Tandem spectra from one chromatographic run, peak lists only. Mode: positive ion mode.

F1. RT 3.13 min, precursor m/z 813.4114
ions <- data.frame(productMz = c(263.125, 330.193, 641.386, 312.181, 813.412, 482.294, 811.495, 431.244, 642.391, 211.127, 183.130, 383.223, 268.152, 199.089, 244.115, 313.184, 294.169, 341.173, 483.296, 166.065, 189.068, 264.129, 331.195, 171.056, 129.077, 197.111, 229.138, 70.032, 86.065, 169.113, 226.138, 681.846, 326.159, 623.378, 120.054, 171.091),
  intensity = c(999, 972, 943, 801, 598, 501, 476, 352, 349, 226, 208, 205, 199, 196, 178, 178, 171, 160, 158, 154, 147, 145, 140, 140, 140, 134, 121, 121, 113, 105, 102, 95, 94, 92, 92, 92))

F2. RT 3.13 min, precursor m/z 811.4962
ions <- data.frame(productMz = c(263.125, 330.193, 312.181, 641.387, 211.126, 70.031, 183.129, 431.246, 482.294, 129.077, 199.089, 120.054, 169.113, 244.115, 171.055, 226.139, 642.390, 197.111, 166.065, 294.171, 189.068, 811.493, 155.059, 326.162, 313.183, 341.172, 383.224, 268.153, 86.065, 264.128, 226.103, 227.086, 229.139, 331.195, 233.134, 215.121),
  intensity = c(999, 591, 498, 405, 280, 244, 230, 229, 207, 206, 192, 188, 186, 181, 176, 176, 175, 162, 161, 151, 149, 146, 144, 142, 140, 138, 123, 115, 114, 112, 109, 109, 109, 104, 99, 93))

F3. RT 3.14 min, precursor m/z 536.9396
ions <- data.frame(productMz = c(263.125, 169.112, 129.077, 226.139, 70.032, 264.128, 389.178, 84.050, 136.051, 120.054, 197.110, 217.116, 240.119, 326.161, 245.114, 166.065, 371.167, 181.077, 209.075, 511.260, 258.131, 181.114, 215.104, 486.235, 502.258, 371.196, 261.109, 511.760, 241.104, 195.094, 390.182, 115.060, 376.163, 355.190, 102.027, 213.106),
  intensity = c(999, 266, 264, 228, 216, 198, 173, 151, 140, 133, 129, 126, 121, 119, 107, 107, 78, 73, 65, 59, 55, 50, 50, 48, 47, 45, 45, 44, 43, 41, 40, 40, 39, 38, 37, 35))

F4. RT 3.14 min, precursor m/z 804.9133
ions <- data.frame(productMz = c(263.125, 804.912, 389.178, 264.129, 166.065, 129.077, 240.119, 633.311, 226.139, 588.302, 673.846, 326.161, 714.385, 674.347, 84.050, 70.032, 371.167, 392.175, 215.104, 209.075, 374.164, 169.113, 197.110, 245.114, 674.846, 390.181, 217.116, 634.311, 120.054, 258.131),
  intensity = c(999, 749, 188, 174, 118, 106, 84, 81, 77, 77, 70, 69, 60, 59, 58, 55, 53, 53, 50, 49, 48, 48, 40, 38, 37, 36, 36, 33, 32, 32))

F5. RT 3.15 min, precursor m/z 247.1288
ions <- data.frame(productMz = c(120.054, 174.107, 113.007, 103.026, 105.042, 91.024, 117.043, 156.067, 72.048, 121.058, 175.111, 219.132, 142.054, 148.053, 93.041, 129.045, 202.105, 85.009, 157.076),
  intensity = c(999, 610, 187, 148, 86, 81, 65, 61, 61, 60, 48, 42, 42, 42, 39, 37, 37, 35, 33))

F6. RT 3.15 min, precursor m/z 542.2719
ions <- data.frame(productMz = c(263.125, 169.076, 169.112, 70.032, 282.169, 268.153, 136.051, 211.126, 129.077, 120.054, 183.130, 433.239, 264.129, 226.139, 197.109, 217.116, 166.065, 84.050, 381.242, 233.114, 86.065, 326.162, 405.174, 353.245, 265.140, 261.111, 245.109, 181.078, 341.172, 141.078, 171.093, 226.102, 159.069, 229.139, 115.060, 240.119),
  intensity = c(999, 391, 343, 292, 278, 266, 250, 240, 238, 211, 206, 189, 186, 177, 172, 149, 140, 129, 120, 118, 117, 117, 112, 107, 102, 100, 90, 86, 83, 77, 75, 73, 73, 72, 70, 69))

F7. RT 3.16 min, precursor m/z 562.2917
ions <- data.frame(productMz = c(263.125, 206.100, 264.128, 120.054, 536.284, 229.139, 226.139, 70.032, 166.065, 326.161, 217.117, 373.216, 305.174, 169.113, 129.077, 537.287, 197.110, 245.113, 209.075, 389.211, 181.077, 489.232, 136.051, 518.271, 207.103, 355.203),
  intensity = c(999, 256, 192, 176, 172, 159, 156, 129, 118, 104, 99, 97, 74, 72, 71, 70, 67, 67, 64, 59, 51, 44, 42, 37, 34, 32))

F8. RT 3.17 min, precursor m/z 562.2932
ions <- data.frame(productMz = c(263.125, 206.100, 264.128, 120.054, 536.284, 226.139, 229.138, 70.032, 166.065, 326.161, 217.116, 373.216, 129.077, 169.113, 209.074, 537.288, 197.110, 181.077, 245.113, 389.211, 305.175, 136.051, 489.232, 518.272, 355.204),
  intensity = c(999, 245, 205, 194, 162, 155, 141, 140, 105, 102, 100, 91, 86, 80, 72, 67, 66, 62, 60, 57, 56, 48, 43, 37, 34))

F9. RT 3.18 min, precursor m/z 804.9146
ions <- data.frame(productMz = c(263.125, 804.913, 264.129, 389.178, 166.065, 129.077, 226.139, 326.161, 588.301, 240.119, 633.314, 169.112, 714.383, 209.075, 84.049, 70.032, 674.345, 673.846, 374.162, 392.174, 120.054, 371.167, 197.110, 592.298, 245.112, 215.106, 217.116, 258.132, 181.078, 390.181, 635.307, 634.316, 489.232),
  intensity = c(999, 610, 168, 163, 118, 114, 79, 78, 72, 72, 71, 66, 65, 60, 58, 56, 55, 50, 50, 48, 48, 48, 47, 45, 43, 42, 40, 34, 34, 34, 33, 32, 31))

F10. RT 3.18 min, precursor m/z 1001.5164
ions <- data.frame(productMz = c(1001.515, 594.324, 365.210, 337.214, 772.405, 595.327, 230.098, 741.396, 773.406, 744.411, 366.214, 984.488, 261.111, 577.299, 233.112, 742.399, 505.243, 252.119, 408.184, 596.331, 338.217, 263.124, 155.059, 183.129, 985.490, 440.246, 512.283, 562.265, 528.279, 245.115, 120.054, 544.278, 745.409, 390.175, 136.051, 484.287),
  intensity = c(999, 367, 203, 154, 129, 124, 120, 60, 59, 54, 41, 39, 37, 36, 30, 30, 29, 28, 27, 26, 26, 26, 25, 25, 24, 24, 24, 23, 23, 22, 22, 21, 19, 18, 17, 16))

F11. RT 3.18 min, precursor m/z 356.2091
ions <- data.frame(productMz = c(86.066, 197.110, 132.077, 84.013, 141.042, 129.040, 198.111, 87.069, 110.043),
  intensity = c(999, 801, 299, 284, 93, 77, 74, 72, 37))

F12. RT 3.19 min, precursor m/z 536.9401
ions <- data.frame(productMz = c(263.125, 169.112, 129.077, 229.139, 211.127, 70.032, 215.121, 226.139, 264.128, 389.179, 136.051, 84.050, 120.054, 217.116, 197.110, 183.130, 240.119, 245.113, 326.161, 166.065, 181.077, 371.167, 209.074, 511.259, 181.114, 258.130, 195.094, 261.110, 310.201, 502.259, 486.235, 355.190, 241.105, 376.163, 115.060, 371.198),
  intensity = c(999, 271, 260, 257, 251, 247, 232, 215, 179, 171, 149, 148, 140, 134, 134, 124, 114, 111, 108, 106, 75, 75, 58, 57, 52, 51, 47, 46, 46, 45, 43, 43, 40, 39, 39, 39))

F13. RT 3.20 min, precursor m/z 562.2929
ions <- data.frame(productMz = c(263.125, 264.129, 226.139, 120.055, 169.113, 70.032, 326.161, 166.065, 197.110, 129.077, 217.117, 536.284, 154.100, 209.075, 84.050, 136.052, 199.126, 181.077, 245.114, 459.223, 389.211, 328.177, 296.186, 373.216, 537.285, 261.110, 489.232, 153.117, 233.113, 546.281, 327.163, 206.099),
  intensity = c(999, 180, 178, 164, 162, 162, 120, 113, 108, 95, 89, 82, 79, 75, 74, 74, 72, 66, 66, 55, 53, 48, 48, 48, 45, 41, 35, 35, 32, 31, 31, 31))

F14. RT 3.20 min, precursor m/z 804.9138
ions <- data.frame(productMz = c(263.125, 804.913, 264.129, 389.178, 166.065, 129.077, 240.120, 226.138, 326.161, 633.311, 169.112, 209.075, 588.301, 392.174, 70.032, 673.845, 84.050, 714.383, 674.346, 245.113, 371.168, 374.163, 120.054, 592.299, 197.111, 215.106, 390.181, 258.131, 136.050, 217.116, 181.078, 244.114),
  intensity = c(999, 585, 187, 167, 137, 123, 97, 91, 80, 75, 74, 67, 66, 63, 62, 60, 60, 60, 58, 51, 49, 47, 47, 46, 44, 42, 41, 41, 39, 33, 31, 31))

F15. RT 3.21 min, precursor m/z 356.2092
ions <- data.frame(productMz = c(86.066, 197.109, 132.077, 84.013, 110.043, 70.032, 120.054, 136.049, 183.127, 129.041, 87.068, 198.113, 141.078, 129.078, 84.051, 157.084, 170.040, 130.038, 156.055, 115.061, 146.053, 185.052, 211.128, 123.030, 146.036, 241.135, 195.063, 229.137, 242.185, 152.051, 169.150, 195.095),
  intensity = c(999, 391, 229, 197, 151, 140, 123, 97, 78, 64, 59, 57, 51, 47, 46, 44, 40, 39, 38, 34, 34, 34, 34, 33, 33, 33, 32, 31, 31, 31, 31, 30))

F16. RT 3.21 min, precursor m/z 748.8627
ions <- data.frame(productMz = c(263.125, 277.072, 196.042, 264.129, 217.116, 226.139, 259.060, 714.384, 166.065, 70.032, 746.446, 245.114, 213.069, 185.072, 633.345, 326.161, 392.174, 209.074, 167.060, 715.388, 120.055, 588.301, 521.203, 195.058, 181.076, 374.163, 389.211, 748.861, 183.129),
  intensity = c(999, 234, 194, 177, 145, 121, 104, 103, 100, 64, 63, 60, 59, 58, 56, 55, 51, 50, 46, 45, 45, 45, 43, 34, 34, 34, 33, 32, 32))

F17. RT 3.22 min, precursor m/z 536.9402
ions <- data.frame(productMz = c(263.125, 215.122, 211.127, 169.113, 129.077, 70.032, 229.139, 226.139, 264.129, 183.129, 84.050, 136.051, 389.178, 120.054, 197.110, 217.116, 326.161, 240.120, 245.113, 166.065, 371.167, 181.077, 324.218, 209.074, 181.113, 511.258, 258.130, 261.109, 241.104, 216.125, 486.234, 502.259, 195.094, 355.188, 115.060, 390.182),
  intensity = c(999, 402, 332, 293, 283, 262, 247, 241, 195, 190, 173, 165, 162, 156, 155, 146, 123, 121, 117, 102, 84, 75, 67, 61, 59, 51, 51, 48, 46, 46, 46, 45, 44, 44, 43, 42))

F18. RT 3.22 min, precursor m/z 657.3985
ions <- data.frame(productMz = c(360.183, 263.125, 361.186, 199.126, 171.128, 264.129, 197.110, 459.257, 169.112, 362.189),
  intensity = c(999, 473, 248, 137, 83, 82, 51, 41, 35, 31))

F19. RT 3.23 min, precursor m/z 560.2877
ions <- data.frame(productMz = c(263.125, 169.112, 226.139, 70.032, 264.129, 120.055, 129.077, 166.065, 217.117, 326.161, 84.050, 197.110, 136.051, 199.125, 245.112, 181.077, 154.101, 209.074, 328.178, 459.223, 341.174, 261.109, 244.115, 115.060, 536.285, 546.784, 546.280, 171.128, 389.208, 489.235, 183.130, 181.113, 153.117, 195.094, 373.214, 296.185),
  intensity = c(999, 228, 219, 201, 191, 165, 140, 125, 124, 115, 111, 107, 106, 101, 96, 93, 91, 88, 58, 57, 53, 51, 48, 48, 46, 46, 43, 42, 40, 40, 40, 40, 39, 38, 37, 37))

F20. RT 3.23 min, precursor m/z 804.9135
ions <- data.frame(productMz = c(263.125, 804.912, 264.128, 389.179, 166.065, 129.077, 226.139, 70.032, 633.309, 588.300, 244.115, 120.054, 341.173, 326.161, 245.114, 217.116, 673.846, 374.162, 169.112, 136.051, 84.050, 351.195, 197.110, 240.117, 714.382, 227.088, 635.306, 674.350, 171.057, 392.175, 802.945, 155.060, 209.075, 229.138, 478.262, 226.103),
  intensity = c(999, 514, 202, 173, 139, 122, 100, 97, 91, 88, 83, 81, 77, 71, 67, 67, 67, 66, 65, 62, 61, 60, 59, 59, 58, 54, 52, 52, 51, 49, 45, 44, 44, 44, 44, 42))

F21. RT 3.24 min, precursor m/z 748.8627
ions <- data.frame(productMz = c(263.125, 277.073, 244.114, 264.128, 196.042, 217.115, 341.173, 226.139, 229.139, 166.065, 136.051, 183.128, 120.054, 714.385, 70.032, 171.055, 189.067, 259.063, 226.102, 633.338, 155.060, 245.114, 213.068, 209.075, 326.161, 211.127, 746.438, 227.087, 181.077, 197.109, 185.072, 392.172, 86.066, 167.062, 115.060, 360.184),
  intensity = c(999, 206, 195, 176, 162, 159, 143, 129, 126, 124, 108, 103, 101, 99, 99, 93, 93, 75, 70, 70, 69, 69, 68, 67, 67, 60, 59, 59, 59, 58, 57, 57, 56, 55, 55, 54))

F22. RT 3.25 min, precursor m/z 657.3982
ions <- data.frame(productMz = c(360.183, 263.125, 361.187, 199.126, 171.128, 264.129, 197.110, 459.256, 169.112, 195.094, 70.032),
  intensity = c(999, 588, 245, 151, 100, 89, 55, 41, 40, 37, 36))

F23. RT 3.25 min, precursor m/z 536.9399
ions <- data.frame(productMz = c(263.125, 169.113, 129.077, 70.032, 226.139, 264.129, 136.051, 389.178, 197.111, 84.050, 217.117, 120.054, 240.119, 245.113, 166.065, 326.161, 229.138, 211.126, 181.077, 215.118, 371.167, 209.074, 310.202, 183.130, 261.109, 258.131, 115.060, 511.257, 181.114, 502.260, 102.026, 233.112, 486.235, 372.155, 355.189, 241.105),
  intensity = c(999, 299, 274, 250, 226, 198, 178, 177, 159, 156, 156, 151, 129, 118, 118, 117, 116, 88, 78, 77, 75, 69, 65, 65, 59, 59, 53, 49, 48, 47, 47, 45, 42, 42, 41, 40))

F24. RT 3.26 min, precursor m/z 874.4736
ions <- data.frame(productMz = c(874.473, 351.194, 478.263, 379.190, 450.266, 266.100, 352.197, 479.265, 380.194, 591.350, 183.130, 644.384, 263.125, 521.772, 341.172, 451.268, 289.150, 865.458, 865.966, 635.341, 417.250, 70.032, 578.793, 684.874, 244.113, 759.416, 592.351, 685.376, 327.194, 705.393, 866.462, 522.272, 635.836, 120.055, 579.296, 516.324),
  intensity = c(999, 589, 462, 432, 173, 143, 109, 107, 90, 88, 80, 70, 67, 59, 55, 47, 45, 42, 40, 38, 35, 32, 32, 30, 30, 29, 27, 27, 26, 26, 24, 23, 22, 22, 21, 21))

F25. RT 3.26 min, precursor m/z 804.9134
ions <- data.frame(productMz = c(263.125, 804.912, 264.129, 244.114, 226.138, 166.065, 129.077, 389.179, 341.173, 120.054, 351.193, 326.161, 70.032, 245.114, 478.263, 171.055, 183.130, 197.110, 229.139, 226.103, 714.385, 136.051, 86.066, 227.088, 209.075, 633.318, 155.060, 588.303, 189.068, 379.190, 217.113, 240.117, 127.061, 802.428, 84.050, 674.349),
  intensity = c(999, 447, 160, 140, 135, 133, 126, 125, 122, 111, 96, 96, 90, 90, 76, 75, 70, 69, 68, 67, 63, 63, 61, 61, 59, 59, 58, 57, 56, 55, 55, 54, 50, 50, 45, 42))

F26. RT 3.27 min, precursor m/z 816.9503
ions <- data.frame(productMz = c(351.194, 816.948, 379.190, 478.262, 450.265, 266.100, 230.097, 352.197, 263.125, 183.129, 380.192, 479.266, 530.338, 591.351, 175.098, 70.032, 244.114, 451.269, 341.173, 211.128, 814.437, 531.340, 360.183, 464.751, 189.068, 86.065, 136.051, 628.347, 171.056, 645.369, 129.077, 326.197, 267.102, 120.055, 229.139, 813.920),
  intensity = c(999, 967, 723, 614, 294, 276, 241, 188, 179, 168, 155, 147, 114, 103, 91, 87, 86, 80, 74, 65, 64, 61, 61, 54, 54, 53, 51, 51, 51, 50, 48, 47, 47, 47, 46, 45))

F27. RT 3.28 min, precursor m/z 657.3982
ions <- data.frame(productMz = c(360.183, 263.125, 361.186, 199.125, 171.128, 264.128, 197.110, 169.113, 70.032, 195.094, 459.256, 136.052, 362.190, 129.077),
  intensity = c(999, 519, 234, 144, 89, 89, 59, 55, 55, 40, 35, 34, 32, 32))

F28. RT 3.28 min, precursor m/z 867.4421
ions <- data.frame(productMz = c(426.171, 525.243, 230.097, 263.125, 526.246, 427.175, 497.247, 638.330, 298.109, 297.108, 343.188, 341.172, 183.129, 244.113, 70.032, 226.103, 136.051, 155.059, 639.334, 120.055, 211.126, 171.056, 129.077, 428.175, 101.042, 398.177, 86.066, 226.138, 231.101, 351.194, 189.066, 527.252, 229.138, 326.162, 245.113, 315.137),
  intensity = c(999, 612, 385, 237, 202, 199, 154, 116, 105, 104, 100, 87, 82, 82, 80, 77, 68, 66, 66, 64, 62, 60, 59, 58, 58, 55, 51, 50, 50, 49, 45, 44, 40, 40, 40, 39))

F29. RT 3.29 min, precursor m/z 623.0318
ions <- data.frame(productMz = c(540.004, 623.032, 477.985, 558.015, 393.964, 475.990, 455.983, 413.970, 415.967, 331.944, 541.006, 351.952, 289.932, 263.125, 326.198, 457.978, 183.130, 129.078, 229.139, 373.957, 136.051, 353.947, 291.926, 120.054, 70.032, 395.959, 290.914, 269.923, 189.068, 211.127),
  intensity = c(999, 886, 352, 306, 243, 218, 177, 135, 128, 110, 97, 92, 68, 63, 61, 56, 55, 49, 49, 44, 43, 43, 42, 42, 40, 39, 39, 39, 39, 39))

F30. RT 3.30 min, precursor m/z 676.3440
ions <- data.frame(productMz = c(263.125, 264.128, 376.162, 226.139, 166.065, 676.341, 120.054, 217.117, 70.032, 189.068, 375.195, 460.287, 326.161, 245.113, 104.025, 209.074, 201.088, 181.077, 229.085, 389.211, 488.283, 377.164, 588.303, 374.162, 392.174, 169.112, 129.077, 633.339, 197.110, 585.339),
  intensity = c(999, 190, 147, 136, 124, 120, 105, 94, 87, 74, 71, 67, 67, 67, 67, 66, 64, 62, 57, 53, 52, 40, 40, 39, 38, 37, 36, 35, 31, 30))

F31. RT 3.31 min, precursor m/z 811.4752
ions <- data.frame(productMz = c(360.183, 361.186, 263.125, 353.210, 452.282, 424.286, 325.213, 254.136, 811.474, 453.284, 155.059, 169.113, 226.139, 197.110, 354.212, 459.255, 308.185, 407.259, 425.288, 264.128, 362.189, 549.338),
  intensity = c(999, 232, 220, 211, 195, 142, 141, 131, 65, 57, 57, 56, 51, 50, 45, 45, 39, 37, 35, 33, 32, 32))

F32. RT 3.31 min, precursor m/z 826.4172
ions <- data.frame(productMz = c(263.125, 826.416, 264.128, 166.065, 432.186, 301.139, 588.303, 341.173, 226.139, 326.160, 70.031, 392.174, 244.114, 120.054, 714.384, 284.113, 209.076, 129.077, 374.163, 633.331, 217.116, 360.184, 155.059, 415.160, 227.088, 818.404, 245.111, 136.052, 86.066, 489.233, 169.111, 197.109, 127.061, 339.157, 189.067, 817.902),
  intensity = c(999, 167, 152, 128, 99, 92, 85, 84, 79, 72, 66, 66, 65, 64, 59, 55, 53, 48, 43, 43, 42, 40, 39, 37, 37, 36, 36, 35, 33, 33, 33, 32, 32, 31, 31, 31))

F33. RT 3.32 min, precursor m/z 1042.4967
ions <- data.frame(productMz = c(360.183, 279.121, 539.246, 263.126, 681.392, 391.154, 244.078, 540.249, 341.172, 478.263, 351.193, 379.192, 361.186, 1040.575, 504.241, 280.123, 764.365, 663.383, 1042.498, 682.392, 244.115, 171.055, 229.138, 189.068, 261.112, 197.110, 505.245, 765.370, 296.184, 233.113, 120.055, 1039.542, 479.264, 664.383, 284.113, 392.154),
  intensity = c(999, 860, 628, 341, 340, 322, 255, 214, 212, 201, 190, 188, 184, 180, 177, 154, 146, 134, 133, 122, 119, 103, 98, 97, 96, 92, 90, 89, 88, 86, 81, 78, 77, 75, 74, 74))

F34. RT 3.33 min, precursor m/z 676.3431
ions <- data.frame(productMz = c(263.125, 264.129, 226.139, 376.161, 166.065, 120.055, 70.032, 217.117, 676.343, 488.283, 460.287, 104.025, 189.067, 326.161, 375.195, 245.113, 181.077, 229.085, 209.074, 201.087, 389.211, 169.113, 129.077, 588.302, 374.162, 377.165, 197.110, 461.291, 347.198, 633.340),
  intensity = c(999, 176, 149, 148, 115, 107, 100, 96, 95, 93, 85, 84, 81, 72, 72, 67, 64, 63, 61, 60, 55, 47, 39, 39, 37, 35, 34, 32, 32, 30))

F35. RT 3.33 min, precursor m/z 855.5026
ions <- data.frame(productMz = c(360.184, 496.310, 397.238, 361.187, 263.126, 298.165, 855.502, 497.313, 398.241, 468.314, 296.186, 197.110, 369.242, 478.299, 459.256, 395.259, 199.090, 169.113, 362.190),
  intensity = c(999, 354, 350, 221, 196, 185, 155, 99, 86, 73, 72, 71, 61, 56, 52, 44, 41, 35, 30))

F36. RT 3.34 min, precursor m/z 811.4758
ions <- data.frame(productMz = c(360.183, 263.125, 361.186, 353.210, 452.282, 254.136, 325.214, 424.286, 155.059, 811.473, 226.139, 453.285, 169.112, 197.110, 308.186, 354.212, 264.129, 425.288, 459.255, 351.194, 407.259, 362.189),
  intensity = c(999, 229, 219, 213, 189, 148, 147, 135, 66, 61, 56, 55, 53, 50, 40, 39, 39, 39, 39, 36, 33, 32))

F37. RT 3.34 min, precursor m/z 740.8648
ions <- data.frame(productMz = c(263.125, 217.117, 264.129, 226.139, 233.080, 714.384, 245.113, 610.820, 166.065, 611.321, 185.072, 261.077, 70.032, 715.387, 326.161, 209.075, 167.061, 588.303, 633.339, 389.212, 351.194, 374.164, 392.175, 611.823, 585.339),
  intensity = c(999, 202, 177, 147, 144, 139, 116, 105, 101, 92, 84, 72, 62, 57, 51, 51, 51, 48, 47, 42, 41, 41, 39, 39, 32))

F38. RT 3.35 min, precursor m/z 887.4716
ions <- data.frame(productMz = c(887.471, 480.278, 365.211, 337.214, 481.281, 772.406, 627.350, 366.213, 261.110, 183.129, 233.113, 338.217, 211.127, 744.411, 252.120, 773.409, 155.059, 512.283, 562.266, 408.185, 245.114, 505.242, 120.055, 136.051, 628.354, 268.153, 326.198, 390.175, 263.124, 383.223, 528.279, 484.289, 745.413, 240.156, 482.283, 217.117),
  intensity = c(999, 528, 458, 342, 139, 132, 98, 92, 87, 84, 72, 66, 66, 65, 61, 57, 48, 46, 43, 42, 40, 40, 38, 36, 34, 34, 34, 28, 28, 28, 28, 27, 26, 25, 25, 25))

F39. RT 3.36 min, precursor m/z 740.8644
ions <- data.frame(productMz = c(263.125, 217.116, 226.139, 264.129, 714.384, 233.080, 166.065, 245.114, 70.032, 185.073, 610.820, 611.321, 261.076, 715.387, 326.161, 209.075, 167.061, 389.212, 588.302, 351.195, 374.164, 633.340, 120.054, 392.175, 218.119, 585.339),
  intensity = c(999, 215, 173, 171, 134, 124, 99, 93, 79, 77, 68, 62, 59, 58, 56, 54, 47, 47, 43, 39, 38, 37, 36, 34, 32, 30))

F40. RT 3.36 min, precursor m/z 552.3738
ions <- data.frame(productMz = c(229.138, 211.126, 183.129, 230.142, 324.217, 552.373, 70.032, 212.130, 342.229, 86.066, 184.132, 306.206, 439.285),
  intensity = c(999, 498, 367, 160, 110, 101, 84, 75, 53, 50, 49, 39, 36))

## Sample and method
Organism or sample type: Staphylococcus sp.
MS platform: impact HD
Sample: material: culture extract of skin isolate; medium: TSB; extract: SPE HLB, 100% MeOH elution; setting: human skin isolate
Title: Human Skin Microbiome Isolates
